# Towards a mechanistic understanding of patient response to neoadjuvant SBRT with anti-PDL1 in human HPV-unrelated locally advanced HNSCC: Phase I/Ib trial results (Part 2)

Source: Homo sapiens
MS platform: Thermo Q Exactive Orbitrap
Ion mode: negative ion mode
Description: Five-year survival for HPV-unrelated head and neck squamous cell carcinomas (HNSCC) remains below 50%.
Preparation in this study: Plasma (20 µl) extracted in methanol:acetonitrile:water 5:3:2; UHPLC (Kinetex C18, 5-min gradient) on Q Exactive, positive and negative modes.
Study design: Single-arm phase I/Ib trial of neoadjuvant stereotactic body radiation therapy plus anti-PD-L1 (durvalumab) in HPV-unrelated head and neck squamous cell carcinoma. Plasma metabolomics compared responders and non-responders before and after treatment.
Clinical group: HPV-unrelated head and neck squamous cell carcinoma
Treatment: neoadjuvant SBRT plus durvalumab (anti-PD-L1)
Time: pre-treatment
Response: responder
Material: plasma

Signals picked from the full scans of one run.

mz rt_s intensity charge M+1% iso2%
221.103 115 2.3e4 - - -
841.579 115 2.2e4 - - -
411.170 115 2.1e4 - - -
842.589 115 2.0e4 1 38 -
857.675 115 1.9e4 1 45 -
241.181 115 1.8e4 - - -
168.029 115 1.8e4 - - -
79.955 115 1.6e4 - - -
868.607 115 1.5e4 - - -
309.153 115 1.4e4 - - -
792.532 115 1.4e4 - - -
850.560 115 1.2e4 - - -
759.566 115 1.1e4 - - -
856.605 115 1.1e4 - - -
871.691 115 1.1e4 - - -
92.032 115 9.4e3 - - -
306.201 115 8.6e3 - - -
125.096 115 8.4e3 - - -
327.218 115 8.3e3 - - -
866.592 115 7.9e3 - - -
313.202 115 7.1e3 - - -
147.055 115 7.1e3 - - -
719.535 115 6.9e3 - - -
773.583 115 6.9e3 - - -
619.289 116 1.2e5 - - -
150.001 116 9.8e4 - - -
595.289 116 6.1e4 - - -
211.133 116 3.3e4 - - -
267.109 116 8.9e3 - - -
239.067 116 7.1e4 - - -
256.192 116 6.5e4 - - -
429.180 116 2.5e4 1 31 -
443.242 116 1.2e4 - - -
84.021 116 6.1e3 - - -
287.223 117 7.7e3 - - -
446.171 117 5.3e3 - - -
789.612 117 4.9e3 - - -
129.091 117 1.8e5 1 8 -
255.160 117 6.4e4 1 17 -
152.034 117 3.9e4 - - -
290.197 117 3.6e4 - - -
371.138 117 1.2e4 - - -
183.010 117 1.1e4 - - -
219.088 117 7.3e3 - - -
480.309 118 1.8e5 1 25 4
141.091 118 1.6e5 - - -
305.215 118 1.2e5 - - -
215.165 118 1.0e5 - - -
283.264 118 4.5e4 - - -
112.987 118 3.9e4 - - -
840.576 118 3.7e4 - - -
612.261 118 3.3e4 1 35 -
608.318 118 3.0e4 - - -
272.187 118 3.0e4 - - -
269.176 118 2.9e4 - - -
366.221 118 2.0e4 - - -
223.133 118 1.6e4 - - -
622.333 118 1.5e4 - - -
284.195 118 1.3e4 - - -
537.330 118 1.1e4 - - -
869.611 118 1.0e4 - - -
403.288 118 8.6e3 - - -
443.196 118 8.2e3 - - -
329.288 118 6.7e3 - - -
598.348 118 6.5e3 - - -
353.200 118 9.0e4 - - -
433.236 118 5.0e4 - - -
557.320 118 4.9e4 1 29 -
323.190 118 4.8e4 - - -
421.226 118 4.6e4 - - -
366.165 118 1.5e4 - - -
383.175 118 8.3e3 - - -
199.133 119 1.1e5 1 12 -
121.101 119 1.1e4 - - -
367.215 119 2.9e4 - - -
285.207 119 1.5e4 - - -
319.231 119 1.3e4 - - -
269.212 119 8.3e3 - - -
257.176 120 9.8e4 1 13 -
270.208 120 8.2e4 - - -
213.149 120 6.9e4 - - -
283.191 120 6.5e4 - - -
599.320 120 5.5e4 - - -
307.195 120 3.4e4 - - -
177.091 120 3.4e4 - - -
425.186 120 1.1e4 - - -
367.261 120 8.2e3 - - -
556.318 120 4.0e4 - - -
268.192 120 1.7e4 - - -
583.337 120 1.4e4 - - -
506.324 120 1.2e4 - - -
558.315 120 9.4e3 - - -
281.176 120 9.1e3 - - -
638.277 120 6.4e3 - - -
343.213 121 1.0e4 - - -
391.289 121 9.2e3 - - -
469.283 121 5.6e3 - - -
829.643 121 5.3e3 - - -
776.545 121 4.6e3 - - -
773.582 121 4.1e3 - - -
229.180 122 2.0e4 - - -
820.560 122 5.7e3 - - -
854.592 123 2.9e4 1 47 -
167.107 123 1.7e4 - - -
852.576 123 1.3e4 1 47 -
377.290 123 1.2e4 - - -
341.174 123 1.1e4 - - -
816.533 123 6.6e3 - - -
143.107 123 1.7e5 1 9 -
114.008 123 1.0e4 - - -
271.191 124 2.1e4 - - -
129.031 124 1.2e4 - - -
293.176 124 1.1e5 - - -
112.050 124 1.0e4 - - -
520.393 124 9.0e3 - - -
282.207 125 4.3e4 - - -
215.165 125 2.2e4 - - -
377.301 125 1.1e4 - - -
283.109 125 9.7e3 - - -
176.093 125 8.0e3 - - -
214.109 125 7.9e3 - - -
193.072 125 9.1e3 - - -
227.165 126 9.1e4 - - -
459.202 126 6.6e4 - - -
473.218 126 6.0e4 - - -
114.008 127 5.3e4 - - -
122.071 127 1.3e4 - - -
169.122 127 9.4e4 - - -
205.036 127 1.3e4 - - -
468.289 129 2.0e4 - - -
114.008 130 8.3e4 - - -
152.045 130 5.3e4 - - -
72.992 130 4.4e4 - - -
131.024 130 2.6e4 - - -
251.105 130 2.1e4 - - -
84.019 130 1.8e4 - - -
311.223 130 5.5e4 - - -
137.993 130 2.0e4 - - -
100.003 131 3.8e4 - - -
162.041 131 1.7e5 - - -
131.011 131 1.7e5 - - -
114.008 131 1.2e5 - - -
126.030 131 7.7e4 - - -
100.014 131 7.3e4 - - -
99.990 131 7.2e4 - - -
164.033 131 5.4e4 - - -
137.022 131 5.4e4 - - -
109.027 131 4.4e4 - - -
184.038 131 3.7e4 - - -
104.000 131 3.4e4 - - -
157.026 131 3.1e4 - - -
150.041 131 2.9e4 - - -
100.022 131 2.8e4 - - -
147.049 131 2.6e4 - - -
189.060 131 2.4e4 - - -
135.019 131 1.2e5 - - -
154.027 131 1.2e5 - - -
133.027 131 9.3e4 - - -
201.041 131 6.0e4 - - -
156.007 131 5.6e4 - - -
176.045 131 4.3e4 - - -
145.998 131 4.3e4 - - -
149.022 131 4.1e4 - - -
134.046 131 3.8e4 - - -
185.010 131 3.6e4 - - -
91.005 131 2.9e4 - - -
99.006 131 2.7e4 - - -
176.033 131 2.6e4 - - -
209.046 131 2.5e4 - - -
83.995 131 2.4e4 - - -
206.031 131 2.2e4 - - -
192.015 131 2.2e4 - - -
185.046 132 1.7e5 - - -
148.014 132 1.6e5 - - -
177.041 132 1.3e5 - - -
132.006 132 1.2e5 - - -
201.052 132 8.6e4 - - -
226.036 132 4.2e4 - - -
174.017 132 3.9e4 - - -
151.014 132 2.8e4 - - -
164.009 132 2.3e4 - - -
181.015 132 2.2e4 - - -
107.995 132 1.0e5 - - -
115.014 132 9.7e4 - - -
215.068 132 8.8e4 - - -
84.008 132 7.9e4 - - -
137.034 132 7.9e4 - - -
125.034 132 7.4e4 - - -
75.007 132 7.2e4 - - -
139.025 132 7.0e4 - - -
176.020 132 6.4e4 - - -
109.022 132 6.1e4 - - -
77.013 132 5.9e4 - - -
135.042 132 5.1e4 - - -
150.017 132 4.9e4 - - -
112.998 132 4.4e4 - - -
96.031 132 4.0e4 - - -
188.033 132 3.7e4 - - -
112.014 132 3.5e4 - - -
133.022 132 3.5e4 - - -
253.809 132 3.3e4 - - -
203.068 132 3.3e4 - - -
127.014 132 3.2e4 - - -
162.053 132 3.1e4 - - -
179.020 132 3.0e4 - - -
174.005 132 2.9e4 - - -
186.053 132 2.7e4 - - -
83.000 132 2.5e4 - - -
254.043 132 2.3e4 - - -
203.044 132 2.2e4 - - -
129.045 132 2.1e4 - - -
202.036 133 1.1e5 - - -
173.033 133 9.7e4 - - -
169.026 133 9.2e4 - - -
176.057 133 8.2e4 - - -
167.020 133 6.5e4 - - -
170.035 133 6.0e4 - - -
197.034 133 5.9e4 - - -
191.056 133 5.5e4 - - -
226.073 133 5.2e4 - - -
208.026 133 4.6e4 - - -
187.045 133 4.2e4 - - -
217.047 133 3.5e4 - - -
236.057 133 3.2e4 - - -
391.316 133 2.9e4 - - -
211.062 133 2.9e4 - - -
175.049 133 2.6e4 - - -
279.075 133 2.5e4 - - -
222.041 133 5.3e4 - - -
210.065 133 3.8e4 - - -
139.014 133 3.1e4 - - -
223.049 133 2.2e4 - - -
197.021 134 5.1e4 - - -
134.018 134 3.8e4 - - -
196.037 134 3.2e4 - - -
214.048 134 2.5e4 - - -
212.057 134 1.5e5 - - -
149.009 134 1.3e5 - - -
154.027 134 1.3e5 - - -
210.041 134 1.1e5 - - -
129.019 134 9.0e4 - - -
174.030 134 7.5e4 - - -
200.021 134 7.2e4 - - -
118.014 134 7.1e4 - - -
144.039 134 6.9e4 - - -
156.019 134 6.7e4 - - -
172.051 134 6.6e4 - - -
199.062 134 6.5e4 - - -
135.038 134 5.7e4 - - -
147.019 134 5.3e4 - - -
146.009 134 4.7e4 - - -
269.212 134 4.5e4 - - -
143.024 134 4.5e4 - - -
149.034 134 4.4e4 - - -
157.034 134 4.4e4 - - -
157.027 134 4.1e4 - - -
119.007 134 4.0e4 - - -
195.067 134 3.9e4 - - -
145.022 134 3.8e4 - - -
295.807 134 3.6e4 - - -
227.032 134 3.6e4 - - -
162.017 134 3.3e4 - - -
230.068 134 3.3e4 - - -
174.066 134 2.9e4 - - -
215.057 134 2.8e4 - - -
238.073 134 2.4e4 - - -
186.030 135 3.1e4 - - -
161.022 135 2.5e4 - - -
173.029 135 2.5e4 - - -
365.218 136 1.3e5 - - -
305.197 136 9.9e4 - - -
197.154 136 7.7e4 - - -
231.063 136 3.8e4 - - -
266.116 136 3.7e4 - - -
802.561 136 3.6e4 - - -
190.036 136 1.7e5 - - -
148.025 136 1.7e5 - - -
185.057 136 1.6e5 - - -
154.027 136 1.5e5 - - -
227.068 136 1.4e5 - - -
225.052 136 1.4e5 - - -
221.057 136 1.3e5 - - -
211.037 136 1.1e5 - - -
202.073 136 1.1e5 - - -
239.068 136 8.5e4 - - -
172.038 136 8.4e4 - - -
216.052 136 8.4e4 - - -
224.068 136 8.3e4 - - -
229.047 136 7.5e4 - - -
238.084 136 7.4e4 - - -
238.048 136 7.0e4 - - -
171.054 136 6.9e4 - - -
240.063 136 6.6e4 - - -
252.064 136 6.6e4 - - -
250.084 136 6.6e4 - - -
209.021 136 6.1e4 - - -
196.050 136 6.1e4 - - -
254.079 136 5.5e4 - - -
229.084 136 5.4e4 - - -
241.048 136 5.1e4 - - -
228.052 136 4.6e4 - - -
243.063 136 4.5e4 - - -
199.049 136 4.4e4 - - -
181.039 136 4.4e4 - - -
220.037 136 4.4e4 - - -
266.079 136 4.3e4 - - -
226.048 136 3.8e4 - - -
224.032 136 3.8e4 - - -
249.089 136 3.6e4 - - -
222.078 136 3.5e4 - - -
275.080 136 3.3e4 - - -
254.043 136 3.0e4 - - -
278.079 136 2.9e4 - - -
228.063 136 2.9e4 - - -
247.073 136 2.7e4 - - -
178.049 136 2.6e4 - - -
237.064 136 2.4e4 - - -
251.080 136 2.3e4 - - -
235.048 136 2.3e4 - - -
180.031 137 1.7e5 - - -
199.037 137 1.6e5 - - -
223.073 137 1.6e5 - - -
160.062 137 1.6e5 - - -
155.023 137 1.5e5 - - -
207.042 137 1.5e5 - - -
171.041 137 1.4e5 - - -
129.032 137 1.4e5 - - -
194.046 137 1.3e5 - - -
169.014 137 1.3e5 - - -
160.014 137 1.2e5 - - -
181.051 137 1.1e5 - - -
162.030 137 1.1e5 - - -
222.053 137 1.1e5 - - -
236.069 137 1.1e5 - - -
193.026 137 1.0e5 - - -
165.020 137 1.0e5 - - -
183.054 137 9.8e4 - - -
208.062 137 9.4e4 - - -
204.052 137 9.3e4 - - -
196.026 137 8.9e4 - - -
223.037 137 8.7e4 - - -
197.046 137 8.6e4 - - -
214.073 137 8.2e4 - - -
181.026 137 8.2e4 - - -
210.053 137 8.1e4 - - -
234.053 137 8.1e4 - - -
237.053 137 8.1e4 - - -
185.033 137 8.0e4 - - -
192.031 137 7.6e4 - - -
158.054 137 7.4e4 - - -
214.036 137 7.4e4 - - -
224.057 137 7.2e4 - - -
248.069 137 7.0e4 - - -
235.073 137 6.8e4 - - -
206.046 137 6.8e4 - - -
154.040 137 6.4e4 - - -
208.037 137 6.2e4 - - -
168.043 137 6.1e4 - - -
212.068 137 5.5e4 - - -
171.018 137 5.5e4 - - -
140.012 137 5.1e4 - - -
194.034 137 5.1e4 - - -
212.045 137 5.0e4 - - -
219.042 137 4.9e4 - - -
179.035 137 4.9e4 - - -
233.058 137 4.9e4 - - -
226.084 137 4.8e4 - - -
199.025 137 4.8e4 - - -
148.001 137 4.7e4 - - -
264.064 137 4.5e4 - - -
246.053 137 4.4e4 - - -
195.030 137 4.3e4 - - -
189.052 137 4.2e4 - - -
262.084 137 4.2e4 - - -
198.053 137 4.2e4 - - -
203.057 137 4.2e4 - - -
193.039 137 4.1e4 - - -
232.037 137 3.7e4 - - -
261.064 137 3.6e4 - - -
179.023 137 3.5e4 - - -
260.069 137 3.4e4 - - -
195.054 137 3.4e4 - - -
211.049 137 3.3e4 - - -
247.048 137 3.3e4 - - -
221.045 137 3.2e4 - - -
263.080 137 3.2e4 - - -
268.059 137 3.2e4 - - -
213.041 137 3.1e4 - - -
249.053 137 3.0e4 - - -
194.021 137 3.0e4 - - -
279.075 137 2.8e4 - - -
185.070 137 2.7e4 - - -
262.048 137 2.7e4 - - -
180.018 137 2.6e4 - - -
205.026 137 2.4e4 - - -
277.095 137 2.4e4 - - -
236.032 137 2.3e4 - - -
277.059 137 2.2e4 - - -
175.025 137 1.8e5 - - -
183.030 137 1.6e5 - - -
